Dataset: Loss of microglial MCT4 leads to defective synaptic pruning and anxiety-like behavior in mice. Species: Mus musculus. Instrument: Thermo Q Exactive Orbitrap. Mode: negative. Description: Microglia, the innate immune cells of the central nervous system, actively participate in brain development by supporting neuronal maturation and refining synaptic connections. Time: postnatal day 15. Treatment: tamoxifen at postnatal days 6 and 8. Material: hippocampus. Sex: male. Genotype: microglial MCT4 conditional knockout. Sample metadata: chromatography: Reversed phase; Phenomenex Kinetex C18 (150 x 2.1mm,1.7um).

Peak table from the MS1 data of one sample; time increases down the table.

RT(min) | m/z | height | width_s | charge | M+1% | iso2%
0.86 | 214.048 | 2.0e4 | 3 | - | - | -
0.86 | 123.979 | 1.9e4 | 7 | - | - | -
0.86 | 136.033 | 1.8e4 | 4 | - | - | -
0.86 | 216.897 | 1.8e4 | 4 | - | - | -
0.86 | 238.859 | 1.7e4 | 3 | - | - | -
0.86 | 230.913 | 1.6e4 | 6 | - | - | -
0.86 | 300.964 | 1.6e4 | 6 | - | - | -
0.86 | 102.961 | 1.6e4 | 6 | - | - | -
0.86 | 266.892 | 1.4e4 | 3 | - | - | -
0.86 | 320.822 | 1.4e4 | 3 | - | - | -
0.86 | 372.836 | 1.3e4 | 2 | - | - | -
0.86 | 134.924 | 1.3e4 | 7 | - | - | -
0.86 | 318.864 | 1.2e4 | 4 | - | - | -
0.86 | 258.953 | 1.2e4 | 6 | - | - | -
0.86 | 190.954 | 1.1e4 | 5 | - | - | -
0.86 | 274.916 | 9.8e3 | 3 | - | - | -
0.86 | 224.901 | 9.5e3 | 4 | - | - | -
0.86 | 118.929 | 9.4e3 | 3 | - | - | -
0.86 | 187.119 | 9.1e3 | 3 | - | - | -
0.86 | 218.949 | 8.7e3 | 6 | - | - | -
0.86 | 284.885 | 8.2e3 | 2 | - | - | -
0.86 | 340.956 | 7.8e3 | 3 | - | - | -
0.86 | 205.035 | 7.6e3 | 3 | - | - | -
0.86 | 302.890 | 7.5e3 | 4 | - | - | -
0.86 | 228.915 | 6.9e3 | 3 | - | - | -
0.86 | 326.941 | 6.2e3 | 4 | - | - | -
0.86 | 256.863 | 6.2e3 | 4 | - | - | -
0.86 | 272.901 | 5.4e3 | 2 | - | - | -
0.87 | 220.887 | 7.5e4 | 5 | - | - | -
0.87 | 162.967 | 6.4e4 | 39 | - | - | -
0.87 | 222.134 | 6.1e4 | 5 | 1 | 9 | -
0.87 | 208.118 | 3.5e4 | 5 | - | - | -
0.87 | 178.933 | 2.5e4 | 7 | - | - | -
0.87 | 180.930 | 2.3e4 | 6 | - | - | -
0.87 | 72.968 | 2.2e4 | 6 | - | - | -
0.87 | 276.853 | 2.1e4 | 4 | - | - | -
0.87 | 198.904 | 1.8e4 | 5 | - | - | -
0.87 | 152.977 | 1.7e4 | 8 | - | - | -
0.87 | 182.930 | 1.7e4 | 6 | - | - | -
0.87 | 200.923 | 1.7e4 | 7 | - | - | -
0.87 | 214.939 | 1.5e4 | 10 | - | - | -
0.87 | 172.928 | 1.5e4 | 8 | - | - | -
0.87 | 188.902 | 1.4e4 | 5 | - | - | -
0.87 | 138.940 | 1.3e4 | 5 | - | - | -
0.87 | 207.998 | 1.3e4 | 8 | - | - | -
0.87 | 384.995 | 1.1e4 | 6 | - | - | -
0.87 | 232.892 | 1.1e4 | 4 | - | - | -
0.87 | 222.885 | 1.1e4 | 4 | - | - | -
0.87 | 155.045 | 1.0e4 | 33 | - | - | -
0.87 | 320.843 | 9.6e3 | 3 | - | - | -
0.87 | 286.948 | 9.4e3 | 8 | - | - | -
0.87 | 118.956 | 8.7e3 | 6 | - | - | -
0.87 | 244.938 | 8.6e3 | 9 | - | - | -
0.87 | 139.974 | 8.1e3 | 7 | - | - | -
0.87 | 342.825 | 7.4e3 | 3 | - | - | -
0.87 | 310.910 | 6.1e3 | 7 | - | - | -
0.87 | 284.873 | 5.1e3 | 5 | - | - | -
0.88 | 194.102 | 2.4e4 | 6 | - | - | -
0.88 | 184.001 | 2.3e4 | 8 | - | - | -
0.88 | 147.048 | 1.1e4 | 25 | - | - | -
0.88 | 254.874 | 1.1e4 | 5 | - | - | -
0.88 | 169.985 | 6.4e3 | 8 | - | - | -
0.88 | 204.912 | 2.3e4 | 6 | - | - | -
0.88 | 153.066 | 1.2e4 | 6 | - | - | -
0.89 | 100.984 | 4.9e4 | 45 | - | - | -
0.89 | 150.946 | 2.5e4 | 11 | - | - | -
0.89 | 184.946 | 8.7e3 | 4 | - | - | -
0.89 | 118.950 | 8.5e3 | 24 | - | - | -
0.89 | 244.905 | 7.3e3 | 6 | - | - | -
0.89 | 296.894 | 4.6e3 | 2 | - | - | -
0.89 | 176.933 | 4.3e3 | 6 | - | - | -
0.90 | 210.913 | 1.2e4 | 12 | - | - | -
0.90 | 117.018 | 1.0e4 | 39 | - | - | -
0.90 | 255.987 | 9.3e3 | 9 | - | - | -
0.90 | 216.928 | 8.1e3 | 12 | - | - | -
0.90 | 254.863 | 8.0e3 | 6 | - | - | -
0.90 | 208.985 | 6.8e3 | 8 | - | - | -
0.90 | 256.919 | 6.1e3 | 5 | - | - | -
0.90 | 272.933 | 5.8e3 | 6 | - | - | -
0.90 | 268.899 | 5.7e3 | 10 | - | - | -
0.90 | 154.883 | 5.4e3 | 5 | - | - | -
0.90 | 303.961 | 4.4e3 | 9 | - | - | -
0.91 | 194.936 | 2.0e4 | 17 | - | - | -
0.91 | 259.022 | 1.2e4 | 25 | - | - | -
0.91 | 200.911 | 1.0e4 | 10 | - | - | -
0.91 | 369.021 | 7.6e3 | 21 | - | - | -
0.91 | 131.045 | 6.6e3 | 36 | - | - | -
0.91 | 147.029 | 6.4e3 | 3 | - | - | -
0.91 | 256.938 | 5.9e3 | 4 | - | - | -
0.91 | 122.966 | 5.1e3 | 6 | - | - | -
0.91 | 196.022 | 4.8e3 | 8 | - | - | -
0.91 | 244.982 | 4.5e3 | 7 | - | - | -
0.91 | 176.925 | 4.5e3 | 2 | - | - | -
0.92 | 362.050 | 1.1e4 | 15 | - | - | -
0.92 | 238.888 | 1.1e4 | 13 | - | - | -
0.92 | 88.986 | 9.7e3 | 40 | - | - | -
0.92 | 90.026 | 9.1e3 | 37 | - | - | -
0.92 | 229.011 | 8.6e3 | 16 | - | - | -
0.92 | 214.927 | 7.1e3 | 12 | - | - | -
0.92 | 266.883 | 5.1e3 | 4 | - | - | -
0.94 | 242.979 | 1.6e4 | 51 | - | - | -
0.94 | 172.916 | 1.5e4 | 13 | - | - | -
0.94 | 290.944 | 1.2e4 | 10 | - | - | -
0.94 | 241.059 | 4.7e3 | 21 | - | - | -
0.94 | 217.012 | 4.5e3 | 11 | - | - | -
0.94 | 230.922 | 4.0e3 | 5 | - | - | -
0.95 | 168.042 | 9.5e3 | 22 | - | - | -
0.95 | 96.971 | 4.0e3 | 5 | - | - | -
0.95 | 226.996 | 1.8e4 | 13 | - | - | -
0.95 | 323.029 | 8.5e3 | 12 | - | - | -
0.95 | 354.061 | 8.1e3 | 34 | - | - | -
0.95 | 201.112 | 7.9e3 | 5 | - | - | -
0.95 | 345.023 | 5.0e3 | 10 | - | - | -
0.96 | 305.029 | 1.5e4 | 4 | - | - | -
0.96 | 351.035 | 1.1e4 | 4 | - | - | -
0.96 | 348.043 | 8.8e3 | 23 | - | - | -
0.96 | 128.052 | 3.8e3 | 5 | - | - | -
0.97 | 289.055 | 2.0e4 | 3 | - | - | -
0.97 | 335.061 | 1.3e4 | 4 | - | - | -
0.97 | 365.050 | 1.2e4 | 3 | - | - | -
0.98 | 282.084 | 2.8e4 | 3 | - | - | -
0.98 | 227.067 | 2.0e4 | 4 | - | - | -
0.98 | 158.892 | 1.4e4 | 40 | - | - | -
0.98 | 129.029 | 1.3e4 | 53 | - | - | -
0.98 | 173.956 | 9.5e3 | 45 | - | - | -
0.98 | 178.962 | 7.0e3 | 18 | - | - | -
0.98 | 338.066 | 5.2e3 | 16 | - | - | -
0.98 | 289.945 | 4.7e3 | 4 | - | - | -
0.98 | 254.015 | 4.5e3 | 7 | - | - | -
0.98 | 213.185 | 3.8e3 | 4 | - | - | -
0.99 | 342.087 | 8.1e3 | 8 | - | - | -
0.99 | 356.103 | 6.2e3 | 8 | - | - | -
0.99 | 99.055 | 4.2e3 | 7 | - | - | -
0.99 | 96.965 | 3.9e3 | 9 | - | - | -
1.00 | 123.019 | 1.0e4 | 38 | - | - | -
1.00 | 114.935 | 4.8e3 | 9 | - | - | -
1.00 | 93.000 | 4.0e3 | 3 | - | - | -
1.00 | 244.013 | 4.0e3 | 13 | - | - | -
1.01 | 134.046 | 5.3e4 | 11 | - | - | -
1.01 | 148.050 | 2.0e4 | 43 | - | - | -
1.01 | 240.943 | 1.1e4 | 35 | - | - | -
1.01 | 196.901 | 1.0e4 | 27 | - | - | -
1.01 | 103.002 | 9.6e3 | 39 | - | - | -
1.01 | 254.959 | 8.6e3 | 37 | - | - | -
1.01 | 136.961 | 7.7e3 | 22 | - | - | -
1.01 | 138.979 | 6.2e3 | 36 | - | - | -
1.01 | 149.046 | 5.8e3 | 30 | - | - | -
1.01 | 202.003 | 5.5e3 | 35 | - | - | -
1.01 | 190.930 | 5.0e3 | 4 | - | - | -
1.01 | 187.096 | 4.8e3 | 4 | - | - | -
1.01 | 146.035 | 4.7e3 | 32 | - | - | -
1.01 | 202.996 | 4.1e3 | 6 | - | - | -
1.01 | 137.046 | 4.0e3 | 6 | - | - | -
1.01 | 82.016 | 3.6e3 | 3 | - | - | -
1.02 | 92.024 | 7.6e4 | 54 | - | - | -
1.02 | 96.959 | 7.0e4 | 43 | - | - | -
1.02 | 134.972 | 4.1e4 | 46 | - | - | -
1.02 | 121.039 | 3.4e4 | 19 | - | - | -
1.02 | 102.018 | 1.8e4 | 52 | - | - | -
1.02 | 105.044 | 1.6e4 | 61 | - | - | -
1.02 | 130.040 | 1.4e4 | 47 | - | - | -
1.02 | 143.045 | 1.1e4 | 38 | - | - | -
1.02 | 156.920 | 9.6e3 | 35 | - | - | -
1.02 | 163.061 | 8.5e3 | 14 | - | - | -
1.02 | 104.024 | 7.4e3 | 33 | - | - | -
1.02 | 226.927 | 7.1e3 | 35 | - | - | -
1.02 | 96.019 | 6.9e3 | 23 | - | - | -
1.02 | 151.050 | 6.4e3 | 33 | - | - | -
1.02 | 178.061 | 5.9e3 | 49 | - | - | -
1.02 | 67.029 | 4.8e3 | 28 | - | - | -
1.02 | 124.039 | 4.5e3 | 17 | - | - | -
1.02 | 102.955 | 4.0e3 | 5 | - | - | -
1.03 | 107.024 | 4.4e4 | 53 | - | - | -
1.03 | 136.050 | 3.5e4 | 49 | - | - | -
1.03 | 138.066 | 1.1e4 | 25 | - | - | -
1.03 | 94.028 | 9.2e3 | 29 | - | - | -
1.03 | 212.910 | 7.9e3 | 36 | - | - | -
1.03 | 230.904 | 5.7e3 | 27 | - | - | -
1.04 | 98.970 | 1.2e4 | 27 | - | - | -
1.04 | 184.937 | 8.5e3 | 46 | - | - | -
1.04 | 141.029 | 7.9e3 | 46 | - | - | -
1.04 | 383.114 | 6.5e3 | 2 | - | - | -
1.04 | 199.892 | 5.3e3 | 31 | - | - | -
1.04 | 99.027 | 5.1e3 | 44 | - | - | -
1.04 | 140.034 | 4.5e3 | 14 | - | - | -
1.05 | 118.925 | 3.9e4 | 41 | - | - | -
1.05 | 154.946 | 2.5e4 | 50 | - | - | -
1.05 | 164.894 | 1.6e4 | 41 | - | - | -
1.05 | 139.050 | 1.5e4 | 40 | - | - | -
1.05 | 169.061 | 1.4e4 | 58 | - | - | -
1.05 | 180.921 | 1.2e4 | 34 | - | - | -
1.05 | 81.044 | 8.0e3 | 42 | - | - | -
1.05 | 116.923 | 7.7e3 | 32 | - | - | -
1.05 | 131.035 | 7.6e3 | 23 | - | - | -
1.05 | 116.923 | 6.3e3 | 10 | - | - | -
1.05 | 94.976 | 6.2e3 | 26 | - | - | -
1.05 | 141.066 | 6.1e3 | 51 | - | - | -
1.05 | 186.113 | 4.8e3 | 5 | - | - | -
1.05 | 121.050 | 4.8e3 | 22 | - | - | -
1.05 | 196.935 | 4.4e3 | 7 | - | - | -
1.05 | 170.056 | 4.2e3 | 5 | - | - | -
1.05 | 222.014 | 3.7e3 | 6 | - | - | -
1.06 | 152.045 | 9.3e3 | 37 | - | - | -
1.06 | 171.005 | 6.8e3 | 35 | - | - | -
1.06 | 96.983 | 6.5e3 | 43 | - | - | -
1.06 | 241.082 | 5.9e3 | 10 | - | - | -
1.06 | 150.030 | 5.5e3 | 34 | - | - | -
1.06 | 156.954 | 5.4e3 | 26 | - | - | -
1.06 | 155.902 | 5.0e3 | 26 | - | - | -
1.06 | 165.040 | 4.7e3 | 7 | - | - | -
1.06 | 116.024 | 4.1e3 | 16 | - | - | -
1.07 | 172.957 | 8.7e4 | 48 | - | - | -
1.07 | 91.029 | 7.0e4 | 55 | 1 | 5 | -
1.07 | 122.035 | 4.9e4 | 46 | - | - | -
1.07 | 136.890 | 3.8e4 | 34 | - | - | -
1.07 | 125.034 | 3.2e4 | 53 | - | - | -
1.07 | 174.946 | 2.6e4 | 36 | - | - | -
1.07 | 137.034 | 1.8e4 | 39 | - | - | -
1.07 | 96.975 | 1.7e4 | 38 | - | - | -
1.07 | 135.893 | 1.5e4 | 30 | - | - | -
1.07 | 161.893 | 1.5e4 | 45 | - | - | -
1.07 | 119.024 | 9.7e3 | 38 | - | - | -
1.07 | 111.055 | 9.6e3 | 16 | - | - | -
1.07 | 166.061 | 9.4e3 | 20 | - | - | -
1.07 | 84.019 | 9.3e3 | 36 | - | - | -
1.07 | 138.030 | 9.0e3 | 36 | - | - | -
1.07 | 213.907 | 7.0e3 | 39 | - | - | -
1.07 | 162.066 | 5.8e3 | 24 | - | - | -
1.07 | 178.984 | 5.5e3 | 21 | - | - | -
1.07 | 162.953 | 4.9e3 | 4 | - | - | -
1.07 | 281.910 | 3.5e3 | 4 | - | - | -
1.07 | 113.034 | 6.1e4 | 53 | - | - | -
1.07 | 95.979 | 4.2e4 | 49 | - | - | -
1.07 | 108.019 | 2.9e4 | 48 | - | - | -
1.07 | 87.018 | 2.6e4 | 73 | - | - | -
1.07 | 134.035 | 2.2e4 | 33 | - | - | -
1.07 | 365.135 | 2.1e4 | 6 | - | - | -
1.07 | 96.008 | 2.0e4 | 52 | - | - | -
1.07 | 156.942 | 1.8e4 | 44 | - | - | -
1.07 | 140.045 | 1.8e4 | 40 | - | - | -
1.07 | 98.034 | 1.7e4 | 47 | - | - | -
1.07 | 93.008 | 1.3e4 | 17 | - | - | -
1.07 | 150.066 | 1.3e4 | 39 | - | - | -
1.07 | 156.000 | 1.2e4 | 57 | - | - | -
1.07 | 107.035 | 1.2e4 | 18 | - | - | -
1.07 | 112.039 | 1.1e4 | 40 | - | - | -
1.07 | 65.997 | 1.1e4 | 52 | - | - | -
1.07 | 99.924 | 1.0e4 | 56 | - | - | -
1.07 | 118.040 | 1.0e4 | 37 | - | - | -
1.07 | 126.029 | 9.5e3 | 37 | - | - | -
1.07 | 120.019 | 8.8e3 | 20 | - | - | -
1.07 | 229.998 | 8.3e3 | 22 | - | - | -
1.07 | 145.051 | 7.2e3 | 26 | - | - | -
1.07 | 217.013 | 6.8e3 | 7 | - | - | -
1.07 | 132.899 | 6.6e3 | 32 | - | - | -
1.07 | 118.941 | 6.1e3 | 36 | - | - | -
1.07 | 84.021 | 5.7e3 | 42 | - | - | -
1.07 | 168.988 | 5.4e3 | 11 | - | - | -
1.07 | 196.894 | 5.4e3 | 29 | - | - | -
1.07 | 175.061 | 5.3e3 | 19 | - | - | -
1.07 | 233.867 | 5.2e3 | 5 | - | - | -
1.07 | 126.018 | 4.7e3 | 39 | - | - | -
1.07 | 206.949 | 4.4e3 | 11 | - | - | -
1.07 | 213.185 | 4.2e3 | 4 | - | - | -
1.07 | 144.110 | 4.2e3 | 7 | - | - | -
1.07 | 87.027 | 4.0e3 | 8 | - | - | -
1.07 | 184.949 | 3.9e3 | 24 | - | - | -
1.07 | 214.984 | 3.9e3 | 17 | - | - | -
1.07 | 169.086 | 3.7e3 | 5 | - | - | -
1.07 | 227.041 | 3.7e3 | 8 | - | - | -
1.07 | 171.897 | 3.5e3 | 6 | - | - | -
1.08 | 88.002 | 1.1e4 | 52 | - | - | -
1.08 | 127.013 | 7.9e3 | 22 | - | - | -
1.08 | 214.896 | 7.1e3 | 43 | - | - | -
1.08 | 80.000 | 6.4e3 | 6 | - | - | -
1.08 | 215.009 | 5.4e3 | 25 | - | - | -
1.08 | 226.948 | 5.4e3 | 46 | - | - | -
1.08 | 222.914 | 4.3e3 | 14 | - | - | -
1.09 | 100.998 | 4.8e4 | 3 | - | - | -
1.09 | 72.992 | 2.8e4 | 53 | - | - | -
1.09 | 124.014 | 1.3e4 | 25 | - | - | -
1.09 | 66.008 | 9.1e3 | 50 | - | - | -
1.09 | 99.990 | 8.0e3 | 10 | - | - | -
1.10 | 65.013 | 2.3e4 | 54 | - | - | -
1.10 | 152.926 | 1.7e4 | 24 | - | - | -
1.10 | 202.977 | 4.6e3 | 17 | - | - | -
1.10 | 102.932 | 4.0e3 | 5 | - | - | -
1.12 | 283.985 | 3.9e3 | 11 | - | - | -
1.13 | 195.905 | 2.2e4 | 34 | - | - | -
1.13 | 120.922 | 3.4e3 | 4 | - | - | -
1.13 | 73.015 | 1.1e4 | 44 | - | - | -
1.13 | 113.988 | 4.9e3 | 9 | - | - | -
1.13 | 149.060 | 3.6e3 | 4 | - | - | -
1.13 | 187.987 | 3.4e3 | 6 | - | - | -
1.14 | 86.023 | 9.4e4 | 58 | - | - | -
1.14 | 96.976 | 2.4e4 | 48 | - | - | -
1.14 | 69.016 | 9.2e3 | 51 | - | - | -
1.14 | 126.055 | 5.3e3 | 22 | - | - | -
1.14 | 158.957 | 4.0e3 | 3 | - | - | -
1.14 | 99.055 | 3.8e3 | 3 | - | - | -
1.15 | 133.039 | 6.1e3 | 35 | - | - | -
1.15 | 217.012 | 5.8e3 | 7 | - | - | -
1.15 | 116.931 | 5.7e3 | 12 | - | - | -
1.15 | 144.974 | 5.6e3 | 13 | - | - | -
1.15 | 117.029 | 5.3e3 | 22 | - | - | -
1.15 | 128.045 | 4.9e3 | 28 | - | - | -
1.15 | 202.996 | 4.3e3 | 5 | - | - | -
1.15 | 162.980 | 4.3e3 | 4 | - | - | -
1.15 | 232.869 | 4.2e3 | 9 | - | - | -
1.15 | 253.915 | 4.2e3 | 10 | - | - | -
1.15 | 295.926 | 3.4e3 | 4 | - | - | -
1.15 | 176.959 | 3.2e3 | 4 | - | - | -
1.16 | 374.992 | 4.9e3 | 12 | - | - | -
1.16 | 194.946 | 4.1e3 | 5 | - | - | -
1.16 | 157.050 | 3.5e3 | 5 | - | - | -
1.17 | 203.982 | 3.3e3 | 3 | - | - | -
1.18 | 76.968 | 4.1e4 | 49 | - | - | -
1.18 | 192.910 | 7.7e3 | 19 | - | - | -
1.18 | 79.029 | 6.3e3 | 42 | - | - | -
1.18 | 192.919 | 5.6e3 | 23 | - | - | -
1.18 | 345.024 | 4.3e3 | 10 | - | - | -
1.18 | 196.935 | 4.1e3 | 4 | - | - | -
1.18 | 100.932 | 3.8e3 | 8 | - | - | -
1.18 | 309.905 | 3.7e3 | 10 | - | - | -
1.18 | 126.002 | 3.5e3 | 2 | - | - | -
1.19 | 108.936 | 4.8e3 | 15 | - | - | -
1.20 | 132.922 | 1.4e4 | 43 | - | - | -
1.20 | 232.058 | 7.3e3 | 9 | - | - | -
1.20 | 136.990 | 5.6e3 | 35 | - | - | -
1.20 | 190.930 | 4.9e3 | 11 | - | - | -
1.20 | 93.000 | 4.0e3 | 5 | - | - | -
1.20 | 238.869 | 3.7e3 | 11 | - | - | -
1.21 | 84.008 | 3.8e4 | 54 | - | - | -
1.21 | 90.018 | 1.2e4 | 50 | - | - | -
1.21 | 91.002 | 7.8e3 | 51 | - | - | -
1.21 | 135.055 | 5.8e3 | 21 | - | - | -
1.21 | 154.974 | 4.1e3 | 4 | - | - | -
1.21 | 144.110 | 3.6e3 | 6 | - | - | -
1.22 | 73.039 | 9.8e3 | 45 | - | - | -
1.22 | 153.066 | 3.4e3 | 5 | - | - | -
1.23 | 76.002 | 7.1e3 | 51 | - | - | -
1.23 | 239.899 | 5.0e3 | 7 | - | - | -
1.23 | 302.963 | 4.1e3 | 7 | - | - | -
1.23 | 158.958 | 3.5e3 | 10 | - | - | -
1.24 | 147.044 | 1.2e4 | 11 | - | - | -
1.25 | 116.924 | 5.8e3 | 16 | - | - | -
1.25 | 154.904 | 4.1e3 | 5 | - | - | -
1.25 | 363.034 | 4.0e3 | 7 | - | - | -
1.26 | 94.982 | 5.7e3 | 4 | - | - | -
1.26 | 116.932 | 5.4e3 | 4 | - | - | -
1.26 | 140.034 | 3.8e3 | 7 | - | - | -
1.28 | 187.097 | 4.4e3 | 12 | - | - | -
1.28 | 139.039 | 3.7e3 | 11 | - | - | -
1.29 | 100.998 | 8.6e4 | 2 | - | - | -
1.29 | 97.003 | 1.5e4 | 3 | - | - | -
1.29 | 99.990 | 1.4e4 | 3 | - | - | -
1.29 | 90.008 | 1.3e4 | 11 | - | - | -
1.29 | 80.000 | 6.2e3 | 8 | - | - | -
1.29 | 191.983 | 4.4e3 | 11 | - | - | -
1.30 | 170.056 | 4.0e3 | 3 | - | - | -
1.31 | 99.018 | 9.1e4 | 59 | - | - | -
1.31 | 76.986 | 7.3e3 | 46 | - | - | -
1.31 | 198.953 | 6.9e3 | 42 | - | - | -
1.31 | 116.053 | 5.5e3 | 38 | - | - | -
1.31 | 213.185 | 4.6e3 | 10 | - | - | -
1.31 | 156.065 | 4.4e3 | 5 | - | - | -
1.31 | 112.998 | 4.1e3 | 4 | - | - | -
1.31 | 223.118 | 3.7e3 | 13 | - | - | -
1.31 | 93.000 | 3.6e3 | 4 | - | - | -
1.31 | 137.935 | 3.4e3 | 2 | - | - | -
1.31 | 136.973 | 3.2e3 | 4 | - | - | -
1.32 | 157.061 | 8.5e3 | 59 | - | - | -
1.32 | 183.909 | 5.0e3 | 34 | - | - | -
1.32 | 237.871 | 4.6e3 | 16 | - | - | -
1.32 | 244.982 | 4.5e3 | 30 | - | - | -
1.32 | 369.021 | 4.3e3 | 3 | - | - | -
1.32 | 136.948 | 3.7e3 | 6 | - | - | -
1.32 | 125.059 | 3.6e3 | 7 | - | - | -
1.32 | 154.974 | 3.2e3 | 9 | - | - | -
1.33 | 222.914 | 4.6e3 | 7 | - | - | -
1.34 | 85.003 | 5.3e4 | 52 | - | - | -
1.34 | 172.885 | 1.4e4 | 41 | - | - | -
1.34 | 98.043 | 6.1e3 | 49 | - | - | -
1.34 | 161.009 | 5.7e3 | 16 | - | - | -
1.34 | 138.018 | 4.9e3 | 10 | - | - | -
1.34 | 275.881 | 4.5e3 | 8 | - | - | -
1.34 | 190.929 | 4.5e3 | 2 | - | - | -
1.34 | 162.971 | 3.6e3 | 3 | - | - | -
1.34 | 118.999 | 3.6e3 | 3 | - | - | -
1.35 | 74.992 | 1.3e4 | 20 | - | - | -
1.35 | 218.981 | 5.0e3 | 10 | - | - | -
1.36 | 116.078 | 3.9e3 | 18 | - | - | -
1.36 | 144.110 | 3.9e3 | 6 | - | - | -
1.36 | 116.933 | 3.5e3 | 3 | - | - | -
1.37 | 252.969 | 2.1e4 | 46 | - | - | -
1.37 | 148.961 | 8.3e3 | 16 | - | - | -
1.37 | 238.989 | 5.7e3 | 17 | - | - | -
1.38 | 144.998 | 5.2e4 | 27 | - | - | -
1.38 | 168.948 | 4.6e4 | 42 | - | - | -
1.38 | 210.958 | 3.1e4 | 43 | - | - | -
